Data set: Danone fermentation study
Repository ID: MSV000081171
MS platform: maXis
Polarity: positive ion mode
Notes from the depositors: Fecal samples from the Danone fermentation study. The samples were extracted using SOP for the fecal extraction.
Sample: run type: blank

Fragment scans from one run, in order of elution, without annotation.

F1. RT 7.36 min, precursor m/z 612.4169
111.116 / 61 | 117.093 / 72 | 164.930 / 40 | 174.955 / 44 | 186.126 / 75 | 186.918 / 42 | 200.950 / 185 | 215.143 / 47 | 216.924 / 42 | 233.148 / 63 | 246.927 / 75 | 272.912 / 47 | 322.885 / 42 | 328.888 / 42 | 332.898 / 59 | 337.104 / 157 | 338.105 / 87 | 364.169 / 37 | 404.913 / 37 | 412.858 / 44 | 432.942 / 65 | 440.795 / 54 | 446.277 / 56 | 479.101 / 68 | 511.804 / 37 | 516.976 / 47 | 548.248 / 47 | 609.333 / 136 | 609.466 / 37 | 609.938 / 44 | 612.414 / 999

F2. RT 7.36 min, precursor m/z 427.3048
90.978 / 69 | 158.960 / 82 | 158.985 / 40 | 161.124 / 40 | 244.870 / 45 | 256.940 / 72 | 312.847 / 49 | 314.867 / 109 | 323.078 / 42 | 365.075 / 49 | 365.141 / 40 | 385.231 / 57 | 425.275 / 72 | 427.305 / 999

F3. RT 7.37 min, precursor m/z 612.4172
117.089 / 53 | 129.985 / 21 | 140.070 / 31 | 170.091 / 27 | 186.125 / 43 | 202.957 / 20 | 216.924 / 27 | 219.099 / 22 | 233.185 / 42 | 235.923 / 24 | 244.873 / 31 | 246.945 / 36 | 273.184 / 55 | 274.978 / 21 | 286.796 / 23 | 301.140 / 26 | 302.707 / 39 | 331.243 / 38 | 336.924 / 66 | 337.102 / 97 | 338.106 / 23 | 360.255 / 43 | 389.258 / 37 | 403.275 / 21 | 430.275 / 23 | 472.905 / 31 | 506.916 / 33 | 572.954 / 27 | 573.424 / 23 | 592.908 / 45 | 609.939 / 34 | 610.294 / 47 | 610.334 / 33 | 612.414 / 999

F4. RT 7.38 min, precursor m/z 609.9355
101.059 / 583 | 117.089 / 645 | 158.986 / 437 | 164.931 / 437 | 174.957 / 375 | 175.136 / 708 | 177.015 / 624 | 185.135 / 645 | 186.911 / 354 | 200.955 / 562 | 206.928 / 354 | 216.929 / 416 | 244.164 / 708 | 262.262 / 541 | 263.199 / 520 | 268.853 / 479 | 273.178 / 645 | 329.206 / 479 | 335.866 / 333 | 336.858 / 583 | 365.146 / 999 | 404.916 / 333 | 418.294 / 375 | 436.869 / 333 | 450.772 / 541 | 458.851 / 458 | 472.896 / 708 | 476.938 / 437 | 533.267 / 416 | 583.081 / 749 | 607.384 / 728 | 609.931 / 624

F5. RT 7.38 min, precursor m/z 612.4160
80.948 / 22 | 81.032 / 15 | 117.087 / 17 | 158.961 / 22 | 164.923 / 16 | 175.134 / 18 | 215.148 / 80 | 226.953 / 16 | 233.170 / 15 | 249.943 / 20 | 254.897 / 38 | 273.694 / 18 | 299.894 / 19 | 302.201 / 19 | 322.766 / 14 | 337.101 / 25 | 338.101 / 23 | 341.954 / 16 | 380.795 / 14 | 384.974 / 15 | 389.276 / 14 | 447.816 / 14 | 472.894 / 15 | 497.883 / 14 | 543.896 / 14 | 602.406 / 20 | 609.355 / 20 | 609.942 / 55 | 610.448 / 16 | 612.416 / 999

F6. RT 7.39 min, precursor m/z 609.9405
90.978 / 185 | 98.031 / 239 | 117.063 / 250 | 117.094 / 217 | 132.985 / 250 | 135.100 / 206 | 186.131 / 261 | 196.982 / 195 | 215.141 / 999 | 226.953 / 348 | 234.174 / 456 | 234.933 / 195 | 244.169 / 695 | 244.870 / 271 | 256.967 / 293 | 264.931 / 315 | 302.151 / 500 | 337.111 / 250 | 407.875 / 217 | 417.510 / 369 | 474.831 / 239 | 515.049 / 228 | 538.863 / 304 | 561.824 / 217 | 564.885 / 304 | 601.421 / 250 | 601.929 / 521 | 606.425 / 271 | 607.332 / 195

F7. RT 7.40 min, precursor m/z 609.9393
117.089 / 490 | 128.953 / 372 | 134.997 / 353 | 158.966 / 999 | 175.132 / 431 | 186.120 / 862 | 186.908 / 470 | 200.958 / 431 | 215.151 / 823 | 224.929 / 353 | 224.966 / 353 | 226.960 / 392 | 233.177 / 372 | 274.193 / 490 | 302.210 / 509 | 336.922 / 744 | 337.090 / 764 | 351.007 / 431 | 362.813 / 392 | 432.760 / 372 | 440.717 / 372 | 468.398 / 803 | 545.337 / 372 | 574.859 / 411 | 600.023 / 392 | 607.421 / 627 | 609.931 / 842

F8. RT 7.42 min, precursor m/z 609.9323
117.091 / 999 | 118.098 / 402 | 130.964 / 278 | 164.919 / 402 | 186.122 / 319 | 191.029 / 361 | 193.116 / 291 | 215.147 / 305 | 233.172 / 416 | 254.898 / 264 | 266.876 / 250 | 283.259 / 278 | 292.216 / 250 | 294.166 / 250 | 298.867 / 305 | 307.893 / 250 | 337.106 / 985 | 340.738 / 444 | 344.220 / 250 | 344.999 / 250 | 368.293 / 291 | 394.838 / 305 | 395.176 / 319 | 409.145 / 278 | 470.875 / 305 | 601.932 / 333 | 607.203 / 541 | 607.414 / 333

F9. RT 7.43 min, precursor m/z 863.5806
101.102 / 116 | 128.953 / 103 | 192.921 / 62 | 200.953 / 76 | 226.949 / 167 | 238.147 / 89 | 238.907 / 54 | 252.876 / 62 | 267.193 / 65 | 287.193 / 92 | 315.043 / 54 | 325.212 / 57 | 336.919 / 59 | 337.105 / 51 | 341.940 / 78 | 349.898 / 73 | 370.887 / 78 | 372.867 / 57 | 383.274 / 51 | 390.869 / 54 | 392.791 / 122 | 419.775 / 62 | 429.998 / 70 | 460.926 / 57 | 505.289 / 57 | 509.809 / 62 | 519.144 / 54 | 654.810 / 73 | 706.990 / 81 | 710.662 / 70 | 728.900 / 65 | 800.861 / 70 | 817.558 / 116 | 818.569 / 205 | 818.736 / 57 | 863.571 / 999

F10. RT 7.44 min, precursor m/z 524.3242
90.974 / 70 | 128.949 / 73 | 195.120 / 63 | 224.886 / 70 | 226.949 / 60 | 233.078 / 76 | 242.282 / 54 | 270.316 / 76 | 278.913 / 51 | 283.266 / 73 | 331.172 / 89 | 379.853 / 79 | 386.856 / 63 | 388.960 / 67 | 390.867 / 63 | 411.743 / 51 | 434.761 / 51 | 472.296 / 57 | 486.706 / 79 | 491.162 / 54 | 501.314 / 86 | 501.824 / 89 | 509.499 / 117 | 521.847 / 67 | 522.168 / 54 | 522.353 / 76 | 522.463 / 73 | 522.594 / 289 | 524.326 / 999

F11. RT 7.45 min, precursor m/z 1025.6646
87.047 / 48 | 141.074 / 33 | 200.952 / 33 | 203.094 / 52 | 206.891 / 30 | 216.924 / 57 | 226.938 / 30 | 286.073 / 33 | 288.922 / 28 | 294.907 / 33 | 312.865 / 37 | 336.088 / 33 | 473.265 / 31 | 473.459 / 33 | 479.792 / 33 | 482.745 / 32 | 500.993 / 30 | 550.708 / 36 | 576.981 / 30 | 661.068 / 28 | 821.547 / 30 | 821.836 / 47 | 824.832 / 36 | 891.627 / 39 | 911.787 / 30 | 921.566 / 57 | 938.710 / 30 | 939.637 / 30 | 979.247 / 32 | 979.662 / 108 | 988.245 / 33 | 988.310 / 34 | 992.627 / 31 | 1011.871 / 31 | 1021.689 / 54 | 1025.665 / 999

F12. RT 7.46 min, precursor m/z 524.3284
81.030 / 109 | 87.043 / 46 | 128.957 / 34 | 136.010 / 56 | 145.085 / 89 | 158.968 / 50 | 192.949 / 54 | 200.119 / 60 | 203.130 / 93 | 221.009 / 50 | 225.897 / 44 | 243.943 / 44 | 266.896 / 52 | 271.166 / 48 | 333.086 / 50 | 337.095 / 117 | 385.952 / 32 | 411.015 / 38 | 417.243 / 40 | 441.200 / 38 | 444.266 / 50 | 455.313 / 36 | 455.798 / 44 | 456.840 / 66 | 478.831 / 36 | 501.760 / 44 | 502.335 / 58 | 505.288 / 34 | 517.530 / 42 | 521.837 / 44 | 522.562 / 68 | 522.609 / 171 | 524.329 / 999

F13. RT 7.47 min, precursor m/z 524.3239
87.040 / 39 | 128.952 / 31 | 167.075 / 38 | 183.064 / 24 | 186.913 / 38 | 204.002 / 27 | 209.190 / 35 | 211.119 / 41 | 229.141 / 34 | 232.960 / 31 | 320.832 / 34 | 365.094 / 25 | 380.907 / 24 | 389.896 / 23 | 422.274 / 37 | 435.285 / 45 | 439.873 / 24 | 443.193 / 23 | 462.979 / 30 | 475.294 / 59 | 488.003 / 31 | 499.319 / 44 | 505.425 / 25 | 515.324 / 24 | 521.263 / 31 | 521.567 / 23 | 522.275 / 37 | 522.344 / 25 | 522.604 / 147 | 524.326 / 999

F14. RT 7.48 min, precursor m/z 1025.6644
187.035 / 37 | 203.132 / 34 | 226.945 / 78 | 227.082 / 42 | 270.981 / 33 | 302.821 / 45 | 337.088 / 51 | 366.131 / 30 | 375.281 / 58 | 390.979 / 52 | 405.910 / 40 | 436.887 / 30 | 442.882 / 30 | 473.176 / 31 | 500.737 / 31 | 513.800 / 36 | 513.844 / 45 | 517.801 / 36 | 531.340 / 34 | 532.898 / 30 | 583.299 / 33 | 592.278 / 30 | 600.941 / 36 | 732.745 / 45 | 748.609 / 34 | 772.678 / 31 | 822.715 / 34 | 882.633 / 43 | 921.595 / 31 | 937.614 / 40 | 942.946 / 36 | 979.645 / 78 | 981.633 / 34 | 1021.675 / 36 | 1022.700 / 58 | 1025.662 / 999

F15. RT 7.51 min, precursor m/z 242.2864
85.100 / 118 | 99.045 / 64 | 125.095 / 47 | 137.114 / 36 | 155.183 / 48 | 175.957 / 38 | 242.285 / 999

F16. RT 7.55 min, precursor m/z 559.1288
88.046 / 73 | 158.972 / 139 | 198.959 / 66 | 200.952 / 57 | 215.003 / 139 | 226.952 / 196 | 228.025 / 79 | 244.869 / 60 | 286.007 / 51 | 288.863 / 57 | 294.941 / 51 | 299.071 / 51 | 301.172 / 92 | 301.211 / 398 | 302.209 / 60 | 314.889 / 98 | 352.892 / 117 | 354.897 / 66 | 364.970 / 89 | 371.280 / 63 | 400.174 / 70 | 419.258 / 79 | 422.879 / 66 | 457.267 / 51 | 486.850 / 95 | 489.037 / 63 | 503.310 / 54 | 517.015 / 57 | 559.136 / 999

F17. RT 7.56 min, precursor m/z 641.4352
117.092 / 48 | 127.110 / 39 | 153.136 / 19 | 186.123 / 21 | 215.135 / 25 | 226.947 / 36 | 233.069 / 19 | 254.866 / 26 | 262.897 / 21 | 285.178 / 22 | 302.211 / 26 | 308.301 / 22 | 310.309 / 23 | 337.101 / 22 | 371.234 / 27 | 392.957 / 26 | 438.187 / 23 | 445.278 / 20 | 502.913 / 25 | 519.246 / 23 | 520.274 / 22 | 523.114 / 26 | 546.324 / 25 | 600.954 / 21 | 601.416 / 25 | 606.885 / 35 | 615.158 / 32 | 630.425 / 30 | 638.951 / 22 | 641.441 / 999

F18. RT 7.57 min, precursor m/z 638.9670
87.947 / 589 | 99.081 / 535 | 117.092 / 999 | 164.927 / 767 | 169.047 / 464 | 177.114 / 392 | 178.917 / 606 | 184.888 / 357 | 186.119 / 428 | 186.920 / 321 | 223.882 / 357 | 254.898 / 446 | 293.179 / 303 | 301.014 / 553 | 302.223 / 392 | 322.896 / 357 | 331.199 / 357 | 346.867 / 464 | 362.833 / 428 | 362.915 / 303 | 366.133 / 392 | 366.821 / 375 | 371.238 / 696 | 384.991 / 553 | 389.794 / 321 | 390.867 / 446 | 437.185 / 660 | 464.828 / 339 | 552.112 / 392 | 588.818 / 535 | 631.499 / 357 | 635.155 / 482 | 635.427 / 464 | 636.336 / 375 | 637.401 / 892 | 638.974 / 910

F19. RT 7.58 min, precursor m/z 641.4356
80.953 / 25 | 87.046 / 25 | 101.098 / 23 | 116.082 / 20 | 164.927 / 26 | 186.120 / 46 | 240.157 / 27 | 245.109 / 21 | 267.162 / 19 | 287.978 / 24 | 329.188 / 20 | 337.108 / 22 | 359.952 / 19 | 365.138 / 42 | 429.283 / 23 | 445.287 / 27 | 453.860 / 19 | 470.799 / 26 | 539.333 / 24 | 573.387 / 23 | 584.912 / 26 | 604.493 / 19 | 621.949 / 26 | 630.453 / 19 | 630.938 / 23 | 633.798 / 19 | 634.872 / 20 | 638.607 / 18 | 638.965 / 43 | 639.459 / 42 | 641.438 / 999

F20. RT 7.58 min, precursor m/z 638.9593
81.033 / 213 | 90.979 / 223 | 99.080 / 213 | 100.115 / 320 | 128.955 / 213 | 158.967 / 233 | 175.135 / 621 | 177.047 / 233 | 184.888 / 213 | 186.911 / 213 | 214.017 / 252 | 215.147 / 534 | 226.951 / 999 | 228.136 / 213 | 230.956 / 271 | 252.193 / 301 | 254.908 / 213 | 273.175 / 184 | 280.890 / 262 | 283.255 / 466 | 287.191 / 252 | 301.205 / 242 | 302.800 / 184 | 322.884 / 233 | 365.126 / 407 | 405.044 / 204 | 546.368 / 194 | 546.803 / 194 | 546.850 / 213 | 622.435 / 213 | 622.638 / 320 | 630.453 / 349 | 630.963 / 466 | 636.584 / 223 | 637.387 / 252 | 638.962 / 475

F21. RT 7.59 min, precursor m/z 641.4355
81.032 / 11 | 117.088 / 31 | 158.964 / 16 | 174.935 / 14 | 186.120 / 16 | 198.993 / 11 | 215.132 / 10 | 226.950 / 17 | 235.050 / 11 | 244.164 / 10 | 247.145 / 11 | 273.177 / 11 | 283.157 / 11 | 337.108 / 14 | 365.137 / 11 | 457.055 / 13 | 487.321 / 23 | 518.730 / 10 | 528.856 / 10 | 583.885 / 14 | 599.337 / 11 | 602.926 / 11 | 630.468 / 10 | 630.955 / 15 | 638.830 / 21 | 638.963 / 29 | 639.358 / 12 | 639.460 / 16 | 641.435 / 999

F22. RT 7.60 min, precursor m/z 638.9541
117.091 / 999 | 152.069 / 500 | 162.057 / 482 | 175.134 / 571 | 186.126 / 392 | 186.912 / 856 | 200.123 / 410 | 213.148 / 553 | 215.140 / 500 | 226.911 / 410 | 226.950 / 803 | 233.171 / 339 | 240.918 / 410 | 254.900 / 321 | 273.188 / 375 | 280.841 / 500 | 283.260 / 392 | 302.220 / 428 | 365.134 / 446 | 418.784 / 375 | 437.191 / 482 | 516.794 / 357 | 545.354 / 375 | 563.377 / 571 | 565.394 / 357 | 601.225 / 482 | 608.771 / 446 | 630.457 / 446 | 635.369 / 357 | 637.375 / 357

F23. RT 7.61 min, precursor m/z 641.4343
115.073 / 16 | 117.089 / 31 | 157.103 / 14 | 175.133 / 27 | 186.123 / 44 | 186.174 / 16 | 186.913 / 15 | 198.123 / 11 | 200.955 / 15 | 215.147 / 14 | 216.918 / 13 | 226.949 / 19 | 273.182 / 23 | 283.264 / 15 | 285.147 / 10 | 308.955 / 12 | 365.137 / 13 | 505.324 / 12 | 516.301 / 16 | 526.852 / 12 | 547.383 / 10 | 605.288 / 12 | 605.512 / 11 | 608.329 / 11 | 611.434 / 10 | 630.446 / 36 | 638.957 / 26 | 639.456 / 29 | 641.436 / 999

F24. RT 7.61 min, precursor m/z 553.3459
87.044 / 232 | 168.077 / 84 | 181.157 / 88 | 203.132 / 80 | 235.128 / 72 | 238.880 / 76 | 244.867 / 76 | 253.130 / 96 | 258.170 / 116 | 258.246 / 112 | 273.955 / 104 | 280.843 / 104 | 284.874 / 92 | 291.936 / 64 | 341.199 / 64 | 348.883 / 84 | 371.086 / 84 | 382.841 / 76 | 396.060 / 92 | 429.820 / 88 | 489.705 / 104 | 530.837 / 76 | 537.419 / 84 | 550.624 / 268 | 550.853 / 88 | 551.333 / 88 | 551.633 / 607 | 553.348 / 999

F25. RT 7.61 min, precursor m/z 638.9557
81.031 / 428 | 117.092 / 999 | 118.094 / 317 | 131.030 / 444 | 157.105 / 491 | 175.115 / 682 | 216.130 / 412 | 226.906 / 349 | 226.950 / 602 | 228.958 / 476 | 244.164 / 333 | 254.908 / 396 | 301.215 / 507 | 360.862 / 317 | 366.138 / 460 | 430.904 / 333 | 434.930 / 571 | 506.338 / 380 | 519.851 / 396 | 563.393 / 349 | 563.957 / 333 | 568.981 / 523 | 622.595 / 349 | 630.737 / 333 | 630.955 / 523 | 633.605 / 602 | 635.555 / 619 | 638.964 / 840

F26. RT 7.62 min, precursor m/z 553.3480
80.950 / 27 | 81.027 / 33 | 87.042 / 85 | 157.118 / 64 | 186.917 / 29 | 198.079 / 29 | 200.124 / 31 | 226.949 / 26 | 229.146 / 26 | 258.165 / 96 | 265.027 / 25 | 274.190 / 37 | 298.274 / 35 | 314.864 / 30 | 337.096 / 42 | 338.112 / 37 | 352.922 / 28 | 377.258 / 29 | 387.222 / 30 | 394.990 / 42 | 420.811 / 25 | 420.877 / 29 | 485.353 / 28 | 503.097 / 27 | 530.836 / 46 | 538.122 / 60 | 550.330 / 28 | 550.626 / 178 | 550.891 / 51 | 551.264 / 42 | 551.368 / 71 | 551.643 / 71 | 553.349 / 999

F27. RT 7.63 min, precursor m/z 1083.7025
169.062 / 42 | 226.949 / 60 | 241.106 / 38 | 272.101 / 32 | 283.154 / 41 | 290.850 / 45 | 319.206 / 35 | 336.937 / 33 | 337.102 / 50 | 355.048 / 30 | 369.206 / 32 | 404.917 / 33 | 406.273 / 35 | 412.188 / 33 | 472.896 / 36 | 475.012 / 35 | 516.860 / 57 | 530.801 / 33 | 540.816 / 32 | 608.909 / 41 | 634.897 / 32 | 796.798 / 39 | 829.686 / 50 | 887.556 / 32 | 933.349 / 38 | 979.640 / 48 | 995.656 / 56 | 1005.166 / 33 | 1037.642 / 48 | 1037.691 / 50 | 1041.453 / 36 | 1057.625 / 39 | 1079.510 / 42 | 1079.767 / 81 | 1080.614 / 33 | 1083.700 / 999

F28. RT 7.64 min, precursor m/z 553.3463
80.945 / 22 | 87.045 / 134 | 142.927 / 21 | 150.058 / 23 | 184.948 / 28 | 200.108 / 32 | 203.128 / 26 | 216.918 / 32 | 226.950 / 49 | 229.143 / 29 | 259.168 / 22 | 261.169 / 24 | 264.864 / 23 | 287.187 / 31 | 352.905 / 31 | 370.954 / 24 | 371.245 / 19 | 392.882 / 18 | 418.853 / 19 | 436.955 / 21 | 454.769 / 19 | 469.332 / 28 | 473.267 / 50 | 501.827 / 19 | 510.546 / 23 | 530.844 / 51 | 531.050 / 20 | 535.822 / 23 | 537.000 / 24 | 550.622 / 143 | 551.638 / 74 | 553.346 / 999

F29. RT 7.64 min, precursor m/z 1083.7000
90.972 / 49 | 158.954 / 43 | 183.058 / 36 | 184.074 / 42 | 194.091 / 55 | 206.891 / 36 | 226.949 / 53 | 242.920 / 29 | 254.900 / 47 | 270.190 / 47 | 294.937 / 37 | 323.825 / 35 | 380.843 / 33 | 406.094 / 33 | 474.911 / 40 | 560.836 / 33 | 617.020 / 30 | 671.699 / 29 | 735.837 / 30 | 763.342 / 32 | 808.849 / 36 | 879.464 / 35 | 902.326 / 40 | 907.770 / 36 | 980.676 / 47 | 994.664 / 44 | 1036.487 / 35 | 1037.703 / 109 | 1038.693 / 105 | 1039.710 / 30 | 1040.682 / 30 | 1051.124 / 37 | 1059.823 / 42 | 1069.068 / 50 | 1079.759 / 50 | 1083.700 / 999

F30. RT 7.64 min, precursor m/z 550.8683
85.100 / 507 | 87.042 / 999 | 132.973 / 358 | 132.985 / 373 | 167.011 / 328 | 186.911 / 283 | 216.921 / 298 | 230.080 / 283 | 233.175 / 358 | 256.164 / 343 | 272.150 / 298 | 280.899 / 343 | 287.170 / 268 | 294.945 / 298 | 312.864 / 358 | 313.203 / 313 | 337.097 / 268 | 365.131 / 567 | 366.131 / 358 | 378.968 / 358 | 414.858 / 254 | 418.816 / 268 | 458.271 / 313 | 501.323 / 462 | 504.876 / 343 | 508.052 / 358 | 530.324 / 701 | 530.848 / 358 | 531.329 / 283 | 533.323 / 238 | 549.258 / 343

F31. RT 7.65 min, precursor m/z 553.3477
81.033 / 65 | 83.035 / 20 | 87.044 / 125 | 90.978 / 27 | 154.100 / 33 | 164.928 / 22 | 168.075 / 25 | 200.125 / 74 | 204.132 / 19 | 216.928 / 20 | 226.950 / 58 | 227.126 / 19 | 229.143 / 29 | 231.294 / 27 | 243.124 / 29 | 276.873 / 18 | 298.351 / 22 | 352.892 / 19 | 358.191 / 17 | 419.263 / 22 | 421.204 / 42 | 429.288 / 19 | 475.271 / 21 | 507.241 / 18 | 528.029 / 16 | 530.352 / 18 | 530.849 / 40 | 531.354 / 19 | 532.378 / 19 | 550.633 / 79 | 550.865 / 67 | 551.366 / 28 | 551.631 / 58 | 553.347 / 999

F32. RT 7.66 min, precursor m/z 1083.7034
87.045 / 149 | 128.959 / 39 | 178.953 / 41 | 205.097 / 58 | 225.888 / 33 | 226.122 / 41 | 226.950 / 122 | 228.898 / 50 | 230.957 / 47 | 264.928 / 58 | 298.965 / 35 | 318.842 / 33 | 337.103 / 42 | 346.775 / 36 | 346.857 / 33 | 368.265 / 41 | 444.847 / 44 | 501.966 / 61 | 706.624 / 44 | 708.874 / 67 | 722.724 / 53 | 744.297 / 39 | 848.000 / 45 | 865.551 / 36 | 897.944 / 71 | 901.283 / 38 | 1028.921 / 39 | 1037.708 / 82 | 1038.694 / 67 | 1038.868 / 44 | 1075.256 / 38 | 1079.225 / 35 | 1079.756 / 77 | 1080.733 / 44 | 1081.665 / 50 | 1083.709 / 999

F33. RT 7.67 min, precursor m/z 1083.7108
128.946 / 65 | 162.988 / 36 | 186.908 / 38 | 200.953 / 87 | 202.991 / 40 | 226.950 / 144 | 239.164 / 47 | 242.922 / 45 | 252.875 / 44 | 284.823 / 58 | 288.838 / 47 | 337.103 / 98 | 365.142 / 51 | 415.234 / 51 | 426.808 / 36 | 542.845 / 44 | 575.357 / 38 | 579.813 / 44 | 635.721 / 42 | 674.838 / 40 | 740.138 / 42 | 775.428 / 49 | 810.792 / 40 | 877.760 / 49 | 905.033 / 40 | 979.671 / 78 | 1012.656 / 42 | 1025.454 / 40 | 1037.690 / 129 | 1037.740 / 118 | 1038.700 / 89 | 1041.944 / 45 | 1079.722 / 58 | 1079.782 / 105 | 1080.549 / 40 | 1083.708 / 999

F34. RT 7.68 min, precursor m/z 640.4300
80.950 / 152 | 81.032 / 131 | 90.976 / 117 | 115.067 / 124 | 117.088 / 165 | 181.942 / 131 | 185.117 / 276 | 186.921 / 152 | 206.887 / 152 | 226.952 / 296 | 233.189 / 152 | 254.905 / 227 | 257.883 / 131 | 288.860 / 220 | 292.872 / 145 | 302.199 / 179 | 311.297 / 214 | 322.889 / 124 | 337.100 / 117 | 338.103 / 241 | 340.092 / 138 | 360.866 / 138 | 387.239 / 145 | 413.810 / 172 | 487.020 / 207 | 493.027 / 138 | 506.890 / 158 | 570.031 / 186 | 594.852 / 227 | 598.469 / 117 | 602.941 / 138 | 637.355 / 117 | 638.396 / 138 | 640.425 / 999

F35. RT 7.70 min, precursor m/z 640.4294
90.975 / 75 | 107.968 / 107 | 115.071 / 111 | 117.091 / 107 | 216.900 / 65 | 244.163 / 75 | 244.936 / 65 | 254.908 / 78 | 255.044 / 75 | 255.166 / 85 | 270.896 / 65 | 283.255 / 133 | 284.887 / 91 | 289.148 / 65 | 294.945 / 101 | 298.971 / 85 | 314.105 / 81 | 322.887 / 215 | 328.855 / 75 | 337.064 / 88 | 360.234 / 65 | 360.924 / 107 | 368.843 / 75 | 420.884 / 78 | 437.184 / 65 | 450.789 / 78 | 484.335 / 72 | 487.834 / 68 | 516.807 / 68 | 526.825 / 101 | 553.870 / 72 | 569.026 / 72 | 613.811 / 72 | 621.446 / 104 | 637.396 / 78 | 640.426 / 999

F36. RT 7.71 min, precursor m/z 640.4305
140.975 / 111 | 162.017 / 74 | 172.016 / 125 | 175.145 / 155 | 215.142 / 100 | 226.953 / 214 | 233.911 / 88 | 238.901 / 92 | 244.833 / 81 | 256.237 / 100 | 283.270 / 159 | 284.900 / 92 | 299.088 / 92 | 331.211 / 85 | 343.790 / 77 | 362.839 / 100 | 362.924 / 96 | 378.825 / 103 | 381.128 / 81 | 436.846 / 92 | 437.198 / 103 | 437.850 / 111 | 443.242 / 74 | 450.824 / 74 | 477.794 / 92 | 500.948 / 74 | 503.146 / 85 | 514.289 / 77 | 568.364 / 107 | 574.072 / 96 | 596.900 / 81 | 629.429 / 88 | 637.429 / 103 | 638.457 / 85 | 638.591 / 74 | 640.430 / 999

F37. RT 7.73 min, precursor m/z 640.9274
92.983 / 61 | 186.912 / 104 | 226.954 / 57 | 244.867 / 79 | 244.969 / 79 | 256.060 / 61 | 270.153 / 129 | 283.266 / 193 | 291.931 / 75 | 298.981 / 104 | 302.912 / 79 | 322.880 / 136 | 389.254 / 82 | 416.710 / 72 | 437.186 / 64 | 458.855 / 79 | 481.246 / 64 | 512.031 / 64 | 526.848 / 165 | 570.830 / 68 | 596.369 / 100 | 597.333 / 61 | 601.989 / 75 | 617.841 / 93 | 627.667 / 75 | 637.957 / 86 | 638.415 / 100 | 639.396 / 72 | 640.926 / 999

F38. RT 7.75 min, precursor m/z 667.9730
175.133 / 999 | 183.044 / 350 | 186.125 / 824 | 204.919 / 386 | 226.924 / 350 | 244.161 / 438 | 264.852 / 350 | 291.213 / 368 | 302.689 / 491 | 309.213 / 508 | 311.920 / 386 | 312.983 / 403 | 349.154 / 368 | 353.045 / 368 | 355.171 / 280 | 356.961 / 350 | 394.889 / 421 | 413.099 / 403 | 416.807 / 386 | 486.802 / 333 | 490.839 / 368 | 503.316 / 333 | 519.076 / 298 | 532.902 / 280 | 587.769 / 315 | 599.061 / 315 | 607.912 / 333 | 611.946 / 491 | 623.587 / 561 | 627.939 / 368 | 628.223 / 386 | 650.798 / 403 | 665.396 / 315 | 665.504 / 298 | 665.560 / 298

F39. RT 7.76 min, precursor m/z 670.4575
80.948 / 18 | 87.043 / 30 | 90.976 / 23 | 117.090 / 84 | 157.124 / 55 | 175.128 / 26 | 186.122 / 49 | 186.909 / 17 | 226.951 / 73 | 265.912 / 31 | 286.839 / 19 | 291.210 / 23 | 306.889 / 21 | 331.221 / 29 | 331.726 / 18 | 336.720 / 30 | 340.201 / 36 | 362.902 / 20 | 382.297 / 32 | 487.324 / 62 | 492.765 / 18 | 506.700 / 25 | 588.824 / 20 | 590.018 / 20 | 621.856 / 23 | 622.851 / 20 | 641.034 / 20 | 645.965 / 30 | 651.950 / 22 | 666.786 / 32 | 667.468 / 39 | 667.615 / 28 | 667.791 / 18 | 667.986 / 51 | 668.486 / 47 | 670.457 / 999

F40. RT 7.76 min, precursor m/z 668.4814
87.044 / 444 | 117.089 / 999 | 120.992 / 351 | 128.953 / 462 | 158.968 / 389 | 175.136 / 518 | 177.117 / 537 | 242.067 / 426 | 283.274 / 444 | 316.126 / 370 | 352.130 / 444 | 360.252 / 351 | 362.791 / 351 | 384.392 / 426 | 394.889 / 370 | 396.829 / 370 | 440.760 / 370 | 496.854 / 351 | 518.837 / 500 | 524.888 / 518 | 530.648 / 444 | 537.073 / 370 | 550.861 / 426 | 557.717 / 351 | 604.870 / 481 | 607.222 / 370 | 608.904 / 629 | 628.965 / 389 | 654.475 / 481 | 659.471 / 574 | 660.923 / 370 | 665.466 / 389 | 666.953 / 666 | 668.483 / 666
